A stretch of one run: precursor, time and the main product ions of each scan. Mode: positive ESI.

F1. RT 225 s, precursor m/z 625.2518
128.0740=88
168.9761=74
182.9653=96
191.0896=108
197.0158=106
201.0623=113
237.0908=81
243.9383=103
245.9409=162
249.0622=81
266.0822=91
267.1599=83
274.9396=101
286.0849=86
313.0907=76
331.9584=120
345.1353=79
371.9683=81
391.1899=103
393.1317=91
399.4864=76
421.1418=91
488.1684=174
489.1830=103
492.2232=91
502.2626=76
518.6820=93
534.2215=76
539.9894=98
545.7400=91
587.2610=123
601.2118=79
622.0293=999
623.0378=177
623.2555=91
625.2599=110

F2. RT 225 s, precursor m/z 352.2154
96.0489=124
118.9289=194
132.9594=164
135.0821=149
163.0262=114
164.0709=119
171.0510=199
183.0429=129
183.0718=139
195.0994=119
204.0314=129
205.0447=164
213.1580=144
233.0337=179
235.0804=134
237.0872=234
241.1138=129
245.1163=119
247.0654=149
247.1499=139
250.1540=119
267.1251=119
285.0625=134
287.0282=134
299.1635=154
306.0898=209
310.7058=189
311.0754=174
314.0903=124
315.2295=119
336.2068=139
340.1754=134
349.1929=119
350.2095=268
350.2420=229
352.2183=999

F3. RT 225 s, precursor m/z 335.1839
85.0643=17
95.0487=15
102.0914=18
116.0600=17
128.1049=15
136.0820=19
149.0581=47
150.0631=49
173.9853=23
176.8615=17
179.0116=22
187.1055=17
195.0180=17
202.1060=19
215.0612=17
229.0867=16
233.1232=27
250.0884=22
258.0941=16
262.0658=17
263.1006=15
264.0526=21
267.0588=15
271.1258=17
276.0044=18
303.0620=19
313.6776=20
317.1460=31
317.2609=18
324.1488=16
325.1222=17
326.1613=20
333.0971=51
333.1691=51
333.2076=63
335.1821=999

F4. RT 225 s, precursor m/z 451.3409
136.0775=469
149.0609=515
162.0942=439
166.0441=454
171.1240=484
180.9801=454
207.0573=666
215.0279=651
226.0713=560
233.0773=560
243.0435=484
251.1809=636
257.9653=530
287.0239=484
287.1992=560
299.0750=515
339.0983=484
341.2036=560
343.1606=545
345.1398=757
381.0481=500
383.1671=591
393.2198=591
397.2740=636
406.3045=651
407.1623=651
411.9753=575
416.3142=484
417.2969=500
432.1633=484
433.3396=560
435.2218=560
435.3310=651
437.3424=484
449.1740=454
449.2569=999

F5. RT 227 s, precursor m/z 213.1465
84.0893=41
84.9622=178
90.9021=56
95.0476=52
100.0477=62
108.0275=52
108.9139=48
113.9649=46
114.1013=37
120.0918=58
123.0043=75
125.9872=143
126.1074=64
129.0370=68
136.1234=203
137.1357=41
148.0581=81
149.0580=64
150.0509=50
157.1127=37
162.0204=79
171.0906=35
176.1481=52
177.1300=58
180.0568=37
181.0347=35
188.9224=41
193.0785=58
194.1194=44
210.1614=52
213.1461=999

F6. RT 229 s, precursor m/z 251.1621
84.0832=32
109.9513=24
109.9869=28
131.0831=32
137.0586=36
152.0465=29
164.8620=31
177.0107=36
177.1673=28
189.1134=35
190.0959=22
198.0138=30
205.0850=28
209.1068=32
215.1188=25
219.1380=27
220.1003=25
229.1126=29
230.0698=19
233.1528=24
235.1675=22
237.1098=35
251.1620=999

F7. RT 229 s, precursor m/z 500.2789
195.1046=25
205.0594=22
210.0598=19
219.1650=22
232.9825=21
239.1208=19
244.0919=22
255.2065=29
261.1082=26
270.0536=22
274.1161=22
285.0220=19
307.0079=19
321.2636=21
333.1364=19
344.9077=22
345.1157=31
365.0308=23
365.1195=27
373.7952=28
380.3309=459
381.3344=148
382.3431=46
383.3486=29
389.2678=23
396.3092=23
398.1644=25
405.0160=20
405.1768=20
408.2221=22
463.2626=21
466.2940=20
498.2239=22
498.2608=28
498.3212=52
500.2808=999

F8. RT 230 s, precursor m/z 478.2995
112.9921=24
147.0833=23
152.1578=21
163.1147=24
191.1331=27
215.0211=21
239.1758=24
251.1608=88
254.0947=23
261.1099=62
265.8229=39
277.1371=22
291.7732=22
324.2956=24
363.1561=28
380.3322=999
381.3357=372
382.3456=398
383.3543=28
398.3405=342
399.3482=89
400.3564=195
401.3686=50
464.2877=23
475.2781=28
478.2997=901

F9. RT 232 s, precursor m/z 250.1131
95.0514=69
105.0372=75
134.0462=58
152.0441=61
165.0224=141
167.0259=46
173.1409=107
182.0503=999
183.0473=136
189.0781=52
194.0102=66
194.0407=69
195.0533=64
197.0117=49
214.1046=84
215.0624=75
217.0373=121
217.0569=90
224.0692=98
233.0562=52
233.0745=52
250.1127=953

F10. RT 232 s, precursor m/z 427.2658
101.0947=55
125.1000=80
144.0800=80
146.0494=64
147.0451=55
152.0426=57
152.1194=52
173.0998=64
175.0779=57
180.0733=61
219.0735=59
227.1191=118
245.1284=55
268.0906=64
268.2104=52
272.0766=57
278.0772=64
281.1063=57
283.0887=64
289.0997=52
291.1354=55
309.0761=82
323.2005=52
327.6677=61
331.0194=75
356.7762=68
360.2741=68
361.1895=55
367.1837=61
379.0385=68
381.0714=52
390.1953=98
411.1931=82
425.2408=107
425.2935=66
427.2657=999

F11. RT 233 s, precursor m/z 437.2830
93.0688=75
94.0327=98
104.9242=109
105.0719=80
109.1008=75
135.0803=83
142.0728=72
149.1007=69
152.9518=77
161.0102=75
163.0808=69
190.0792=69
198.1440=109
203.0977=75
204.0584=80
223.1098=95
241.1376=77
255.0842=75
275.1189=230
276.1169=138
302.1176=100
319.1003=72
323.1958=92
335.1158=77
352.2061=89
353.1634=109
381.2020=72
396.1170=75
396.1875=83
400.1942=103
417.6636=115
419.3135=115
426.2182=72
435.1454=141
435.2367=480
437.2873=999

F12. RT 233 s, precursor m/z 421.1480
85.1032=31
111.0441=45
123.1232=38
133.0900=33
143.0966=36
158.1223=37
181.0936=39
187.1535=55
193.0125=43
208.1254=33
217.0306=55
218.1639=37
223.1326=205
239.1153=38
243.1757=36
263.1972=56
279.1577=38
289.9884=34
295.1519=34
315.2209=57
330.1060=35
333.1283=49
342.6542=35
362.3179=42
367.1698=37
383.3050=40
385.2420=40
400.1789=38
401.2738=37
401.3002=36
403.2552=49
407.1676=44
419.2067=37
419.2406=91
419.3232=61
421.1485=999

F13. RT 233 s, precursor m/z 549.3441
175.0757=37
197.1101=50
207.1161=34
209.1091=46
212.1334=52
225.1041=30
225.1360=107
227.1569=102
228.1604=57
241.1689=51
261.1129=35
271.1437=50
299.1755=909
300.1808=999
301.1859=345
333.1686=34
337.1048=198
339.1055=37
343.0927=34
351.0875=31
361.2602=31
372.0711=33
379.1483=34
394.1776=35
424.2612=91
425.2652=99
426.2652=74
427.2765=39
429.1975=33
437.3399=29
481.9689=29
513.1455=30
526.0510=32
526.9850=72
547.3289=224
549.3427=690

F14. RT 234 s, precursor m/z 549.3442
161.0644=48
163.0775=33
175.0835=21
179.0042=23
180.1002=30
189.1360=29
199.1172=27
212.1288=45
225.1408=62
226.1438=21
227.1538=101
236.1670=23
241.1679=63
246.0187=23
261.1065=35
271.1660=29
273.1031=30
275.1134=32
284.1579=39
285.1532=22
299.1766=761
300.1830=712
301.1898=167
311.1320=27
313.0985=25
323.0757=24
337.1065=62
379.2180=24
424.2557=79
425.2675=104
478.3521=24
514.3641=22
526.4669=23
538.5090=23
547.3274=154
549.3422=999

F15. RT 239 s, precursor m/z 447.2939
77.0058=18
135.0745=16
137.0580=21
142.0849=17
160.0541=21
160.9947=21
162.0995=18
163.0752=16
181.1122=26
197.0124=16
201.1603=17
209.1117=17
215.0166=26
217.0212=18
261.0627=25
261.1169=21
275.1188=26
279.2162=22
280.1825=17
295.2292=16
302.1538=17
305.0474=25
307.1224=21
329.1600=25
345.1792=17
368.0247=18
404.1997=17
411.1823=18
427.3146=16
431.2113=17
431.3021=18
443.7389=18
444.3882=484
445.2835=31
445.3890=263
447.2914=999

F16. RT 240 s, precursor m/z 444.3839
117.0895=16
125.0981=12
127.1141=11
131.0860=11
160.0344=9
161.0577=9
163.0282=11
165.0556=13
168.0942=17
183.0225=11
215.0245=27
227.0919=12
245.0636=10
254.1095=18
261.1106=40
276.9956=14
281.0777=10
301.1313=11
313.0949=12
326.1752=10
335.2363=11
337.0494=11
343.1694=15
352.1137=11
369.1963=12
373.6999=11
375.0556=11
381.2938=13
387.0806=10
391.1018=10
415.1045=15
425.2535=10
442.2080=36
442.2990=13
442.7509=23
444.3829=999

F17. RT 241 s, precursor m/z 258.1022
99.0812=26
105.0349=168
106.0363=14
117.0924=40
118.0951=31
123.0430=13
145.0721=18
154.0767=36
160.9953=36
163.0760=131
164.0799=150
166.0593=14
177.0711=13
179.0041=121
189.0459=18
191.0608=37
197.0133=312
197.0564=27
197.0845=189
198.0130=27
198.0865=22
206.0886=99
207.0891=14
209.0685=58
215.0237=624
216.0271=73
218.0713=29
219.0137=18
233.0347=62
235.0405=14
237.0428=19
240.1297=37
255.0531=46
258.1022=999

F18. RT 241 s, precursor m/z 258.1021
99.0787=22
105.0335=170
106.0373=26
115.0118=23
117.0907=72
118.0962=43
124.0493=35
145.0721=36
154.0734=22
160.9938=29
163.0760=195
163.1130=15
164.0794=140
165.0821=31
173.0489=21
179.0011=91
185.0711=34
188.0773=15
191.0575=26
197.0138=288
197.0819=249
206.0897=179
207.0547=40
207.1353=15
209.0680=108
215.0231=517
216.0281=66
219.0184=21
219.0505=17
220.8704=18
233.0345=45
240.1291=33
252.7422=18
255.0546=33
258.1020=999

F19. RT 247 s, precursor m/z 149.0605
90.9045=35
91.0551=26
94.0754=44
95.0485=34
98.0572=30
105.0355=164
130.0912=20
149.0600=999

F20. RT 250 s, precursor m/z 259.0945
184.1595=5
213.1098=6
255.1342=8
256.1469=7
259.0946=999

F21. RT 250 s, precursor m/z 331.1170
79.0560=118
105.0336=100
106.0425=71
107.0870=88
111.1196=85
125.0947=168
136.0538=82
149.0579=934
150.0616=77
151.1158=94
160.9967=127
161.1292=85
167.1076=97
182.1089=74
194.1912=82
208.1397=82
209.0975=118
213.1503=97
233.0832=77
238.9599=106
245.1074=88
261.1879=77
267.0894=106
277.7442=88
279.1693=91
281.2447=77
294.2099=77
295.2264=91
302.1566=130
304.0239=82
314.2249=74
314.2737=168
322.1296=77
329.1558=171
329.2008=74
331.1174=999

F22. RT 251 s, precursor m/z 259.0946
81.0677=5
109.1005=10
113.0600=5
137.0532=5
152.1457=5
163.0293=7
173.0941=6
184.0832=6
199.0301=5
211.9705=5
215.0214=6
230.2834=8
247.1516=6
254.0121=8
255.0372=6
259.0942=999

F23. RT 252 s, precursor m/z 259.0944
109.0585=32
123.0438=37
137.0998=34
138.1373=23
139.0033=28
155.1471=46
159.0074=29
159.0955=28
163.0286=23
169.1033=28
172.1162=34
181.0396=46
183.0737=23
185.1098=29
196.2034=20
199.0694=17
200.1076=26
214.0059=25
227.0830=22
227.1239=46
230.1967=19
231.0902=34
235.9795=18
238.0872=31
240.1374=41
245.0970=19
247.0858=36
247.1476=35
250.0914=28
257.1596=23
259.0945=999

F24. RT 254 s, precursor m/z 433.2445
97.1019=83
122.0332=36
125.0965=242
132.0507=33
133.0836=26
147.0841=38
171.1024=75
179.0683=29
189.1113=309
190.1247=33
197.0133=28
227.1267=999
228.1298=151
235.0896=27
245.1395=631
246.1470=42
262.0562=28
267.1583=28
274.1182=32
281.1147=28
301.1214=48
317.1695=56
381.1941=30
397.2270=225
398.2255=60
398.2890=31
413.1140=28
414.3174=30
415.2315=972
415.2987=63
415.7405=29
416.2367=202
417.2278=55
419.1343=30
431.2461=47
431.3307=41

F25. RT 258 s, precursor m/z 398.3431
398.3421=999

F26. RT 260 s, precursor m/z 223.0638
95.0850=77
127.0803=64
144.0769=100
147.9026=58
148.0554=77
149.0220=111
149.0972=86
156.0621=77
164.9470=61
164.9816=91
167.0136=69
182.9510=77
182.9962=97
193.0216=83
193.0976=64
196.9764=66
198.0555=97
198.9500=111
199.0601=108
200.0141=111
202.1028=172
205.1260=66
207.0331=116
208.0292=102
209.0144=138
209.2202=100
211.0089=72
211.1179=111
213.0798=72
217.0739=58
219.0350=64
219.1021=77
223.0635=999

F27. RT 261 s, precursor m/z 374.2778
119.0845=62
121.1026=36
131.0897=39
145.0997=62
147.1212=39
149.1387=31
159.1172=39
160.1207=48
161.1344=57
174.0578=26
181.1210=27
185.1336=64
193.1002=34
193.1197=50
195.1424=46
199.1456=59
201.1629=27
209.9656=33
213.1662=75
215.0215=32
215.1797=52
217.1307=37
225.1687=41
245.1503=39
247.1629=53
253.0542=28
254.2102=28
259.1748=55
261.1768=53
269.1258=29
270.1334=28
273.1842=36
355.2636=999
356.2687=451
357.2607=29
374.2791=218

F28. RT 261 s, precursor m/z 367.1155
100.0648=39
120.0839=47
125.0606=38
127.0738=36
127.1167=36
132.1035=32
149.0599=43
180.1012=33
195.1035=40
203.0482=37
231.1280=33
232.0854=37
241.1063=38
247.0847=118
262.1046=37
269.1508=34
276.0679=36
281.1821=52
287.1155=33
287.8990=33
293.1528=44
296.0355=36
306.8583=40
322.8962=39
330.0958=32
330.1849=46
337.1760=34
346.1062=44
349.2024=52
349.2492=40
351.2699=42
365.1359=999
365.1932=144
365.2213=102
365.3933=34
367.1165=672

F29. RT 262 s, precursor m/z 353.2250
111.0856=38
118.0324=37
121.0296=42
126.0921=40
147.1188=53
149.0526=31
177.0966=40
180.0623=40
183.1006=31
191.0694=28
193.0805=28
197.0076=28
205.1252=27
213.1633=27
219.1012=30
222.0935=29
225.1011=47
227.1774=29
228.8206=37
230.1459=35
240.1232=29
257.1427=27
266.3058=29
268.0939=32
289.0624=28
289.1204=32
297.0667=27
298.6740=34
320.0636=35
327.0835=39
337.1625=42
338.0876=28
338.1862=28
351.0336=30
351.2119=398
353.2299=999

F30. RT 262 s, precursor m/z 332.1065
105.0358=73
131.9708=33
137.0629=44
140.0150=286
140.1210=39
149.0610=513
150.0628=84
151.1093=38
157.1254=36
158.1080=31
159.1191=34
161.0925=46
163.0724=33
169.1003=33
177.0279=436
189.0429=38
192.0427=49
195.0427=72
205.9198=34
219.8154=39
233.1051=39
235.0862=37
242.0753=43
247.0719=33
253.2143=44
266.9291=30
275.0746=34
276.2039=33
277.2032=37
284.2006=32
295.2198=102
308.9815=39
309.1994=31
313.2221=94
321.1895=40
332.1057=999

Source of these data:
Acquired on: maXis
Run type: blank
Title: Danone fermentation study
